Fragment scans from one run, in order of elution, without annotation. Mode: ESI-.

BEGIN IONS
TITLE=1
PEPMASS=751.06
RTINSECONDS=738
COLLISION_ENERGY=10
300.80 410
303.21 479
305.23 643
330.19 684
376.91 465
396.95 520
438.18 410
439.22 821
447.38 410
462.90 479
463.24 410
464.22 848
465.25 547
466.95 397
496.96 383
526.91 890
590.94 506
606.88 547
690.90 410
691.40 999
750.66 397
751.34 424
END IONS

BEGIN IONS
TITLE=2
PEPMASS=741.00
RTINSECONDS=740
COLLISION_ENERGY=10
305.20 938
306.24 520
416.94 347
432.91 571
444.88 377
448.89 479
452.91 693
457.24 540
466.96 387
479.11 377
492.91 387
494.89 469
496.98 469
498.90 459
509.05 438
516.90 693
536.93 877
556.91 581
680.87 581
700.85 408
720.91 469
740.85 999
END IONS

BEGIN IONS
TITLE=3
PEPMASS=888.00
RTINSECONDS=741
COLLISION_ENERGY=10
305.21 525
351.10 207
419.23 166
420.16 156
422.00 156
535.92 141
558.02 212
559.92 146
581.12 197
583.94 227
599.96 237
703.85 212
727.88 156
739.82 197
743.95 182
763.91 182
807.90 252
827.85 298
867.81 197
869.77 151
887.82 550
888.36 999
END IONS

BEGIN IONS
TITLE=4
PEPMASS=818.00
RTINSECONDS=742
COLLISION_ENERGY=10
307.30 108
311.30 156
313.37 112
339.38 146
357.21 135
461.18 129
465.90 108
493.93 108
509.96 129
529.92 95
533.91 108
613.92 112
620.46 217
657.77 81
677.95 102
697.99 78
757.90 122
759.57 146
777.85 149
782.55 85
817.62 999
817.99 200
END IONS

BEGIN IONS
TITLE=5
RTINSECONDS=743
359.15 24
555.32 21
673.22 20
690.92 108
699.74 56
716.76 999
766.78 44
776.75 39
802.01 56
END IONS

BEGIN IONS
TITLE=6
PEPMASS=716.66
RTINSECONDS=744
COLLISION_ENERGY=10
253.20 82
255.22 642
255.53 209
281.25 999
281.84 22
388.22 27
452.17 198
452.43 33
460.25 44
462.96 22
478.23 241
670.57 55
716.43 599
716.71 137
END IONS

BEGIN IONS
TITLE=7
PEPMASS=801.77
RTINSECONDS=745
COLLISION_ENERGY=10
217.11 100
255.17 100
281.21 38
301.22 999
522.03 31
801.55 277
END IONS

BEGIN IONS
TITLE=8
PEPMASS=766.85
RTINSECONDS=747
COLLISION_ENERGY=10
259.30 124
283.21 247
303.22 999
304.28 45
305.24 166
331.22 115
331.41 47
444.93 47
466.89 30
472.92 30
474.89 51
480.18 149
601.04 21
766.89 23
END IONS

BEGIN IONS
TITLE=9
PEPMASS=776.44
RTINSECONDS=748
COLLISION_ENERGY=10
168.15 26
253.24 36
255.22 52
329.22 151
331.23 999
331.72 101
333.10 41
401.14 54
436.20 25
444.21 135
446.32 33
462.19 387
462.82 42
464.23 104
465.26 49
466.23 40
478.17 57
480.15 31
636.79 28
716.39 130
776.27 63
776.47 51
END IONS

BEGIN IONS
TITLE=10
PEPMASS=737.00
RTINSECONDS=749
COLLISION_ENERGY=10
311.11 235
332.97 243
358.99 235
428.94 321
448.98 271
456.94 392
464.90 271
486.89 271
492.96 485
506.96 271
508.97 271
552.97 621
570.99 328
592.94 371
596.93 378
616.93 264
636.93 357
656.94 442
676.89 392
696.89 342
716.89 457
736.90 999
END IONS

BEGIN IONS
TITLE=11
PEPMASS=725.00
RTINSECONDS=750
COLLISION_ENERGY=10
279.19 376
281.23 298
305.22 999
338.90 234
355.31 227
366.32 350
399.15 234
418.19 285
432.98 337
436.89 234
439.11 253
448.99 208
461.00 460
462.19 272
480.86 376
500.91 214
556.88 214
604.95 208
664.95 253
684.84 389
704.89 363
724.85 240
END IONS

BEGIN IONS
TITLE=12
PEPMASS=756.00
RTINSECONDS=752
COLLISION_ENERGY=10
303.94 468
339.44 270
345.03 250
367.42 250
371.95 250
381.08 364
389.94 302
397.91 281
421.91 281
454.10 260
467.95 270
527.97 250
547.94 354
615.94 562
655.86 260
675.92 468
695.96 281
709.50 260
715.85 531
735.84 291
755.81 874
756.21 999
END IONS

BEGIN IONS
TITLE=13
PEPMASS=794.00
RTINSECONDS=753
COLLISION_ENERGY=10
329.16 83
330.28 125
331.26 999
332.21 94
333.30 536
334.03 114
337.21 73
359.21 187
423.23 182
423.47 146
447.17 125
462.20 224
465.17 635
466.15 859
498.95 125
505.90 83
508.88 73
562.00 94
589.83 88
693.95 125
753.83 73
794.36 229
END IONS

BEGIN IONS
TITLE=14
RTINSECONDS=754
358.95 23
675.00 21
690.81 136
700.64 236
716.72 999
744.00 23
767.11 67
776.69 20
803.53 20
END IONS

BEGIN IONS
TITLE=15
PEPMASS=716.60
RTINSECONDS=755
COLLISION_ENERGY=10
253.20 76
253.41 24
255.21 820
281.25 999
283.23 21
387.24 48
438.90 21
445.05 41
448.87 21
452.17 117
460.16 55
462.20 62
478.26 227
484.91 51
616.82 21
716.34 532
716.69 79
END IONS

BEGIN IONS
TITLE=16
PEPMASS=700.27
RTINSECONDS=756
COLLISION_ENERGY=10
255.21 238
255.55 54
281.23 999
375.18 42
401.25 25
418.20 238
436.20 594
436.70 42
438.14 48
444.18 96
462.22 100
464.21 31
700.00 44
700.40 318
END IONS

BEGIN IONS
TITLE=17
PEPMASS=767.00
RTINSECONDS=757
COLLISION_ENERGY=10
283.27 123
284.21 91
303.21 999
304.26 488
305.15 96
331.40 72
332.28 88
369.08 54
399.02 54
476.95 78
478.80 75
480.25 110
481.21 147
502.81 75
518.88 102
558.82 59
563.01 72
666.85 80
720.55 88
746.82 70
766.81 139
767.34 147
END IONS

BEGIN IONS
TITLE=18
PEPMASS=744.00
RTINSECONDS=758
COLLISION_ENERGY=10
281.25 999
282.22 624
283.21 75
283.39 112
387.98 50
396.17 37
462.30 56
478.19 87
479.20 75
480.25 137
485.99 50
495.90 50
499.84 44
539.93 37
623.88 87
744.37 131
END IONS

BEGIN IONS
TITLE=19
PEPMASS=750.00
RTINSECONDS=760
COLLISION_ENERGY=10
255.27 31
259.28 50
303.26 686
303.70 55
304.26 39
305.24 112
313.49 52
331.26 999
331.85 104
403.15 57
403.35 81
403.94 39
418.16 60
436.18 339
438.25 63
446.24 230
463.39 42
464.20 709
506.01 47
511.80 55
729.88 47
749.90 86
END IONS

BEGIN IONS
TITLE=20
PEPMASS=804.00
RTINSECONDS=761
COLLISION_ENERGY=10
341.11 29
342.01 32
359.31 33
363.93 21
427.94 26
456.10 32
479.40 999
480.02 40
556.04 21
563.97 43
703.91 28
719.82 37
743.83 25
744.36 29
763.90 30
803.87 34
804.28 102
END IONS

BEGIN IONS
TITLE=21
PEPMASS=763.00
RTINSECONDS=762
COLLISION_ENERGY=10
387.21 67
388.23 112
405.23 213
406.25 355
406.91 54
407.25 51
428.95 49
490.94 36
498.90 43
506.95 36
514.98 55
516.94 40
538.89 73
554.90 39
598.93 47
622.87 66
662.85 54
682.91 46
716.43 999
717.49 321
722.88 45
742.92 39
END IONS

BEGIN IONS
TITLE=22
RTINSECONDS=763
302.60 30
322.30 26
358.59 50
386.40 36
404.26 69
441.00 25
674.91 36
690.71 249
701.05 739
716.83 999
742.09 33
750.50 45
767.29 35
776.52 31
802.50 23
849.67 21
END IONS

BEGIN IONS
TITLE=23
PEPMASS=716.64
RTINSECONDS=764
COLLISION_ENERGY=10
253.18 151
255.24 723
281.22 999
283.31 34
387.23 23
434.16 46
452.14 31
452.32 46
457.00 26
478.20 83
530.91 57
696.81 46
716.38 507
717.04 23
END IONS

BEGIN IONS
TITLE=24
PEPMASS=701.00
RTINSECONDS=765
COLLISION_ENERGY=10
255.25 220
256.21 192
281.22 999
282.25 270
316.85 82
386.95 82
393.00 124
401.12 202
412.97 92
418.25 192
419.20 87
436.19 660
437.19 238
442.91 92
462.20 142
463.24 170
536.93 105
620.93 119
640.84 119
680.94 115
700.90 298
701.34 284
END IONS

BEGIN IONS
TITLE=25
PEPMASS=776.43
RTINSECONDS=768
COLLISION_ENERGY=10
253.23 66
255.22 71
313.35 166
329.21 270
329.79 24
331.22 999
357.16 28
423.13 28
436.17 62
444.19 241
446.13 24
451.38 57
460.16 28
462.16 241
462.91 66
464.28 133
480.54 38
492.94 38
550.92 47
716.39 109
776.37 137
END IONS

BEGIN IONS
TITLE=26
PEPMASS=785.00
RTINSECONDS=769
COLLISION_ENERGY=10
325.06 244
387.96 266
399.06 333
424.95 433
474.81 266
476.91 566
481.01 278
508.94 311
515.00 533
541.03 333
560.90 400
564.93 289
580.90 311
584.90 333
618.81 333
660.88 289
664.93 444
704.84 400
724.88 311
744.93 377
764.81 311
784.88 999
END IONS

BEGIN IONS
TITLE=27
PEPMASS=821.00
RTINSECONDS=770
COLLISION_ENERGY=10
300.97 418
337.06 393
340.96 557
352.95 369
359.25 442
443.04 622
461.00 352
463.95 401
474.94 418
492.98 598
556.93 434
586.90 401
590.94 385
596.86 557
616.86 475
636.86 467
656.90 737
660.83 401
720.83 516
740.90 811
800.89 999
820.86 745
END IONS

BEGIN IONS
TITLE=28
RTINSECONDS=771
322.33 27
358.73 68
398.64 21
405.00 20
452.00 20
496.33 31
674.91 67
690.75 215
700.99 795
717.02 999
746.60 29
767.92 74
776.81 47
787.67 37
803.67 25
867.00 20
END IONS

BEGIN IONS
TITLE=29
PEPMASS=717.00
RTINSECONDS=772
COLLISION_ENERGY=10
253.22 262
255.30 512
256.22 325
281.20 999
282.25 724
332.94 325
345.05 187
366.89 200
418.91 187
420.11 300
451.06 187
452.98 175
466.90 337
486.88 200
492.91 212
501.70 187
509.06 475
522.97 300
616.91 187
617.19 200
656.85 300
716.94 524
END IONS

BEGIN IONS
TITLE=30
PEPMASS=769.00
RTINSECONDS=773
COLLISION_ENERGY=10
281.22 222
305.27 999
306.32 230
333.26 143
334.94 222
390.98 143
436.19 460
437.20 174
462.50 166
464.88 270
476.86 214
480.93 174
514.80 166
537.00 166
542.87 190
543.05 222
552.90 151
564.92 190
582.88 174
622.85 166
708.81 262
748.93 182
END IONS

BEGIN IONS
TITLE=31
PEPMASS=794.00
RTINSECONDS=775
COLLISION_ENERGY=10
281.24 232
287.30 38
329.29 57
331.26 999
333.26 185
359.23 51
404.92 32
440.92 45
444.21 32
462.23 544
463.05 134
480.25 86
484.07 80
489.95 29
553.88 32
675.75 38
713.97 67
726.41 274
733.95 57
753.86 35
773.88 57
794.39 102
END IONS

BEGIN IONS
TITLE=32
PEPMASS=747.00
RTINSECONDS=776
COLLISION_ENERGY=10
281.20 265
282.23 330
328.94 177
334.98 246
397.05 177
426.91 172
442.88 186
462.95 228
464.94 186
474.91 228
476.96 177
483.06 321
500.86 186
502.92 214
522.88 260
562.89 325
646.92 232
666.89 260
687.42 339
706.88 288
726.86 330
746.84 999
END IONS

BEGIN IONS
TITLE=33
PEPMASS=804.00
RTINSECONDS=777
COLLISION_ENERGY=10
313.26 424
315.29 297
357.26 443
359.28 833
464.16 239
479.40 234
480.18 234
481.26 161
559.91 297
585.88 166
599.92 356
603.97 190
619.89 331
621.89 195
643.91 273
659.89 161
683.85 210
743.78 190
744.36 166
783.88 512
803.91 999
804.34 292
END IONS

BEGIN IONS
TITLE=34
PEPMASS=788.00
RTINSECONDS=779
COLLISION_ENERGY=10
322.01 147
333.05 213
388.90 147
401.85 147
441.10 147
455.96 156
457.94 147
464.16 139
476.01 205
479.95 229
503.87 147
507.89 180
519.98 147
520.94 147
561.92 147
583.86 197
601.88 180
647.88 213
667.93 483
767.93 491
787.79 999
788.23 188
END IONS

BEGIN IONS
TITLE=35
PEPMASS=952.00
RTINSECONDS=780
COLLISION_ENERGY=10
223.06 428
303.26 285
368.91 285
379.02 285
381.95 357
490.99 547
546.00 714
555.00 428
631.83 333
635.92 380
654.91 357
665.86 380
667.85 500
671.87 404
679.81 380
747.90 357
771.76 285
787.90 999
803.75 285
807.89 285
831.80 428
951.86 666
END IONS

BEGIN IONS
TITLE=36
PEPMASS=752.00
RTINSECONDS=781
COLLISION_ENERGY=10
303.20 322
304.20 161
305.29 395
307.27 182
331.27 738
332.29 146
333.24 999
418.18 55
420.15 55
436.23 249
437.36 115
438.21 131
439.00 46
447.20 94
464.21 134
465.21 249
466.21 52
516.84 46
527.97 55
691.89 85
751.86 167
752.36 222
END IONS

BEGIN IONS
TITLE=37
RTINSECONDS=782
360.37 61
675.31 101
690.88 92
701.19 867
716.96 999
750.28 32
768.69 51
777.15 103
785.74 28
803.13 57
END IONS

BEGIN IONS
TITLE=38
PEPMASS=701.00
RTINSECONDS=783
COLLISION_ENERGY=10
255.21 78
255.30 87
281.22 999
282.25 349
320.95 45
375.16 64
392.86 45
403.15 75
418.21 145
419.18 59
427.06 70
436.20 419
437.20 223
462.21 181
463.31 106
465.22 50
556.82 47
576.81 50
600.80 128
680.83 89
700.86 170
701.36 273
END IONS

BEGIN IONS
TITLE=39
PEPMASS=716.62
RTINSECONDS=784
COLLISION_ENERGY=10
253.25 164
255.25 435
281.23 999
283.20 66
372.88 25
452.20 132
453.15 76
478.17 66
480.25 38
504.05 85
510.92 32
696.86 44
716.35 397
END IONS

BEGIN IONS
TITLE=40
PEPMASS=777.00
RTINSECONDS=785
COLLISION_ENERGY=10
255.28 276
313.36 786
329.22 298
331.25 786
332.27 404
357.05 446
447.25 914
454.03 298
462.17 765
462.88 383
464.25 468
466.24 276
516.99 213
548.80 213
552.88 298
572.92 255
617.05 255
676.91 234
696.90 468
716.34 234
717.37 425
776.92 999
END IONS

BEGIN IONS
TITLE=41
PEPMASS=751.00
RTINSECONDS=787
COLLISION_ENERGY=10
228.25 241
301.20 153
303.21 707
304.26 627
305.22 241
331.25 999
332.20 270
406.98 175
418.26 168
437.30 394
446.25 241
446.94 197
447.17 146
447.99 262
464.21 970
465.21 321
474.95 241
522.99 146
526.84 182
590.93 168
690.41 277
730.84 175
END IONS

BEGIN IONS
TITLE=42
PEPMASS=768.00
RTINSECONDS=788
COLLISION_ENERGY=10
255.23 85
281.20 141
283.35 75
303.23 239
304.22 229
305.23 999
307.25 249
307.62 39
332.50 49
333.45 62
371.15 39
375.09 108
418.18 108
436.18 573
441.02 39
462.19 128
480.21 49
512.00 59
587.88 56
700.36 367
767.84 56
768.35 59
END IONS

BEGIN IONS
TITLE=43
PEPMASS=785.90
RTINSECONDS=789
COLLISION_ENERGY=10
281.19 112
335.27 207
337.28 999
338.28 812
365.35 93
436.32 90
475.91 80
501.82 90
541.94 112
561.92 123
582.01 86
601.85 105
621.89 112
625.86 174
665.87 86
705.93 140
717.35 84
717.89 73
725.84 114
745.87 161
765.90 129
785.88 319
END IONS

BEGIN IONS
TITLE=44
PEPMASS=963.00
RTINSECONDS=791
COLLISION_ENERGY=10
316.95 222
340.92 278
346.88 278
364.95 999
377.25 250
395.01 749
416.97 278
471.94 389
494.80 333
510.84 250
592.92 389
628.85 555
636.75 500
648.96 416
650.86 666
756.85 583
774.91 416
778.86 777
842.84 444
862.81 278
878.87 333
923.07 278
END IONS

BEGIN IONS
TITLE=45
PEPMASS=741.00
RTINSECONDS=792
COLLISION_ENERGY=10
331.06 291
358.94 301
436.91 378
448.98 359
456.97 378
468.97 427
472.98 320
474.91 291
476.90 398
486.84 407
496.91 310
516.88 378
520.86 340
524.90 291
540.88 359
580.83 524
600.95 475
620.88 427
660.83 427
700.93 699
720.85 437
740.89 999
END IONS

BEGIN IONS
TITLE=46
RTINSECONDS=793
674.98 37
691.03 48
701.10 273
717.81 499
744.87 206
750.77 58
768.57 46
778.91 681
794.86 25
804.94 999
828.97 30
854.65 25
END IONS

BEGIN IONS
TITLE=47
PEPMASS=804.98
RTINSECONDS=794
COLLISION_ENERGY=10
168.15 56
255.21 880
256.28 140
281.20 964
282.21 126
283.22 49
299.81 21
462.17 119
472.96 49
480.21 657
481.23 230
506.24 286
507.30 28
548.93 42
664.84 70
744.37 936
745.09 63
745.40 999
804.78 56
END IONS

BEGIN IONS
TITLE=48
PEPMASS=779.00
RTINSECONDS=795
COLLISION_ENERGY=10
255.24 917
255.95 55
256.25 472
424.88 27
456.98 27
480.20 171
481.18 164
481.37 34
482.81 21
718.34 595
719.37 999
738.83 123
778.79 103
END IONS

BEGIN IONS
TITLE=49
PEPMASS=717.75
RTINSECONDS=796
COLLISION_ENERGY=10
253.14 130
253.30 71
254.26 35
255.23 999
256.23 402
281.21 544
282.21 390
282.56 100
423.00 89
452.16 165
453.22 71
465.88 59
467.90 71
479.19 89
483.85 71
557.87 53
597.88 35
617.70 106
635.87 35
657.99 41
717.39 999
717.76 124
END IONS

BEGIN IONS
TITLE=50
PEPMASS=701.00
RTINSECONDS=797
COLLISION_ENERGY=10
255.22 188
281.22 999
282.21 392
419.21 118
436.22 642
437.20 611
462.22 192
462.89 118
465.20 110
476.91 133
480.80 129
496.88 141
513.00 129
516.92 259
536.90 153
540.99 141
556.88 118
580.80 239
641.04 129
660.86 208
700.92 255
701.39 580
END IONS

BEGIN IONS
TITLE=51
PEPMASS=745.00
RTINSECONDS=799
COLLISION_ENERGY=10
255.25 583
281.23 999
282.30 321
283.24 202
337.01 36
344.96 119
394.97 59
458.90 214
472.98 119
474.88 83
480.23 238
481.23 166
502.00 143
540.97 59
560.86 131
564.87 309
584.99 48
644.86 214
705.06 48
724.91 250
744.88 71
745.37 309
END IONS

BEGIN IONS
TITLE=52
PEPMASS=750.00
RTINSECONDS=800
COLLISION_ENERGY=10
227.23 244
255.22 274
303.21 570
305.24 37
322.90 200
331.20 178
400.05 67
400.91 133
436.17 178
452.16 222
462.20 59
464.19 444
475.92 89
480.13 185
483.99 118
498.08 178
545.93 44
670.00 67
689.41 289
690.31 999
749.88 155
750.38 141
END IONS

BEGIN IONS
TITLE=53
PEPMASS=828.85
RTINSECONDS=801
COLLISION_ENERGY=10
255.21 33
279.20 42
281.24 117
305.26 999
311.05 33
374.95 58
378.92 39
391.05 58
428.93 42
480.29 42
504.18 64
506.90 45
514.88 50
564.94 45
583.03 81
624.92 42
644.89 50
668.85 67
768.43 303
768.75 42
808.84 53
828.88 61
END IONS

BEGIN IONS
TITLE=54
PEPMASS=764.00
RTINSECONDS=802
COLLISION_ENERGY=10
241.19 238
255.32 477
347.00 238
388.05 227
391.98 216
414.06 318
465.25 307
471.89 352
480.28 454
502.00 204
519.95 284
531.97 272
583.90 238
619.94 386
639.90 340
683.89 238
703.96 500
704.33 999
717.44 760
724.00 409
743.99 352
763.92 488
END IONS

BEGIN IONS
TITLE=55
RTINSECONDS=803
690.34 21
701.15 66
718.41 293
744.91 191
778.88 999
804.96 486
END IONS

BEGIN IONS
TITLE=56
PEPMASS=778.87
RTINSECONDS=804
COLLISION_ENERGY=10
255.23 999
331.29 60
446.30 42
452.10 24
462.21 64
480.18 416
480.78 60
481.23 48
718.39 862
719.12 66
719.36 28
END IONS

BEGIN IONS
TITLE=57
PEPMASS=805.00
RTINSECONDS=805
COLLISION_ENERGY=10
153.01 25
255.19 843
256.20 213
281.25 761
281.71 65
282.27 65
391.07 98
424.99 33
480.18 500
481.30 33
506.24 377
506.81 123
507.18 131
520.91 25
558.88 33
744.43 557
745.36 999
805.00 147
END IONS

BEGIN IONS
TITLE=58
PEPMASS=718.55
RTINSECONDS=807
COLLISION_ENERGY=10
255.21 999
374.96 74
480.25 121
507.04 41
508.20 58
718.36 74
718.81 33
END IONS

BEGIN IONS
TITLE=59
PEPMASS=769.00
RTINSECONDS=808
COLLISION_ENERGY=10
305.23 999
329.05 326
353.02 391
374.98 261
383.00 326
395.01 326
413.00 391
426.87 261
437.16 478
458.87 261
464.91 717
470.99 261
484.96 760
492.85 326
523.00 521
532.92 391
547.30 391
562.90 326
602.87 304
648.83 565
668.86 543
748.86 608
END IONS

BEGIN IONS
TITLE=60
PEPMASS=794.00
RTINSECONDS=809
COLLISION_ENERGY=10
255.26 682
281.24 767
283.15 524
303.26 134
328.00 146
331.20 378
331.45 171
390.85 219
440.85 219
473.85 146
480.20 158
480.33 207
480.89 183
481.92 134
490.00 146
559.91 183
567.78 183
569.94 292
629.84 999
693.90 219
744.42 865
793.89 524
END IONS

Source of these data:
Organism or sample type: Mus musculus
Instrument: ABI Sciex 5500 QTrap
Material: embryonic eye lens
Time: embryonic day 18.5
Method: precursor scan 255, negative mode, C18
Genotype: wild type
Sample: sample source: Eye lens tissue; chromatography: Reversed phase; Thermo Accucore C18 (100 x 4.6mm, 2um)
Study: Deficiency in glutathione peroxidase 4 (GPX4) results in abnormal lens development and newborn cataract
Repository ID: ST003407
